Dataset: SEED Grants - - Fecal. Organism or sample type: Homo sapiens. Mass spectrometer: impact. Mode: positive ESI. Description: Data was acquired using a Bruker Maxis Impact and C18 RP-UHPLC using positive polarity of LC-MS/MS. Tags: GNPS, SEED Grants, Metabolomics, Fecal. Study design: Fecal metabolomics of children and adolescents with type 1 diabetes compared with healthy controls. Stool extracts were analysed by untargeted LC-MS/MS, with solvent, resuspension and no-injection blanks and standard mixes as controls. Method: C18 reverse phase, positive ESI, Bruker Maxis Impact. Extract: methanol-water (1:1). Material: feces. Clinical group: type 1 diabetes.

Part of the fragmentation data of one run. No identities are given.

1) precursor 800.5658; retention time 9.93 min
major, 10-100%	783.8006, 784.0551, 784.3038, 798.0573, 798.3084, 798.5615, 798.8061, 800.5646
minor, 0-10%	99.0845, 467.3297, 496.3441, 525.3743, 583.4186, 679.4839, 737.5265, 783.5507, 784.5559, 795.5703, 796.5677, 797.2379, 797.5724, 797.6355, 797.8075, 797.8871, 798.2417, 798.9177, 799.0633

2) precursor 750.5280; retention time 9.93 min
major, 10-100%	725.5194, 725.8562, 726.1894, 726.5223, 747.0233, 747.2757, 747.5254, 747.6339, 748.6393, 750.5331
minor, 0-10%	117.0937, 714.2562, 726.8572, 734.1075, 734.3071, 734.4990, 734.7112, 736.0142, 736.2697, 736.5216, 736.7651, 746.8784, 747.7779, 748.0205, 748.2720, 748.5365, 748.8690, 748.9131

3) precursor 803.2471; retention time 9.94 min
major, 10-100%	800.5645, 801.0653, 801.5671, 803.2478
minor, 0-10%	380.2651, 389.2651, 438.3023, 467.3245, 496.3513, 496.8548, 525.3694, 583.4138, 732.6693, 772.7886, 783.5506, 783.7997, 784.0536, 784.2997, 784.5522, 787.3394, 787.5479, 800.0440, 800.2374, 800.8896

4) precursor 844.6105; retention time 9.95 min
major, 10-100%	841.6058, 841.9422, 842.3413, 842.5963, 842.8422, 844.6086
minor, 0-10%	803.2518, 809.5737, 815.5873, 816.0880, 818.2565, 818.5880, 822.2520, 827.5781, 827.8263, 828.0878, 828.3247, 831.0825, 831.3309, 831.5790, 831.8361, 841.0764, 841.2946, 841.8471, 842.0870, 842.1923, 842.9415, 843.0922

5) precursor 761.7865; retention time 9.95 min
major, 10-100%	725.5059, 744.8747, 751.7226, 752.1210, 758.0364, 758.2873, 758.5306, 761.7869
minor, 0-10%	216.9324, 226.9603, 311.3036, 467.3291, 625.4333, 725.2559, 743.5246, 745.2059, 747.0266, 747.5332, 751.5184, 751.9112, 752.3123, 758.7832, 759.0211, 759.1992, 759.2825, 759.5287, 759.8728, 760.2162

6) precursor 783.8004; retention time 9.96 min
major, 10-100%	769.3353, 780.0489, 780.2924, 780.5419, 781.5551, 783.8016
minor, 0-10%	725.5244, 725.8517, 726.1992, 750.7772, 769.5350, 772.5356, 772.7963, 779.8799, 780.7954, 780.8871, 781.0397, 781.1359, 781.8011, 781.8950, 782.0505

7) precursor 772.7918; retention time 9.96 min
major, 10-100%	226.9599, 725.5225, 725.8514, 769.0450, 769.1284, 769.2125, 769.3348, 769.5394, 769.7287, 770.5428, 771.2072, 772.7946
minor, 0-10%	158.9710, 362.9406, 726.1910, 726.5325, 742.8948, 743.1144, 760.5222, 760.7257, 760.9246, 769.7855, 769.8773, 769.9336, 770.0273, 770.3326, 770.8758, 771.0377

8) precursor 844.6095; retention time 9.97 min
major, 10-100%	844.6096
minor, 0-10%	117.0953, 621.4320, 679.4822, 795.5658, 803.2453, 809.3300, 815.5876, 827.5801, 827.8307, 828.0802, 828.3317, 831.0779, 831.3315, 831.5903, 831.8361, 832.0818, 841.0787, 841.6072, 841.8534, 841.9444, 842.0875, 842.2834, 842.3362, 842.5895, 842.8392, 842.9457, 843.0883

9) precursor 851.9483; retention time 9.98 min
major, 10-100%	831.5867, 831.8325, 849.5909, 851.9465
minor, 0-10%	802.9084, 803.2468, 803.5912, 803.9137, 815.5906, 816.0853, 816.5870, 817.0717, 831.0867, 831.3301, 832.0842, 838.5908, 838.8348, 848.2600, 848.5950, 848.7747, 848.9321, 849.0939, 849.2600, 849.3539, 849.8412, 850.0992, 850.2744, 850.3429

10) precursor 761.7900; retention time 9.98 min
major, 10-100%	226.9621, 725.5108, 744.8694, 745.2054, 758.0325, 758.2808, 758.5419, 758.7917, 761.7861
minor, 0-10%	445.2448, 525.8707, 725.2622, 734.1183, 737.5277, 747.2783, 750.5254, 751.5186, 751.7173, 751.9199, 752.1085, 752.5139, 759.0264, 759.5214, 759.8689, 760.0067, 760.2111

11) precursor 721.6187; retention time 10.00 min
major, 10-100%	721.6185
minor, 0-10%	702.9991, 703.2479, 703.5013, 703.7505, 719.5161, 719.6149, 720.0161

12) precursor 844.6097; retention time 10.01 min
major, 10-100%	844.6093
minor, 0-10%	175.1394, 447.3089, 505.3549, 563.3938, 621.4382, 679.4797, 827.8303, 831.0865, 831.3354, 831.5831, 841.6071, 841.9447, 842.0928, 842.2783, 842.3391, 842.5953, 842.8392, 842.9406, 843.0908
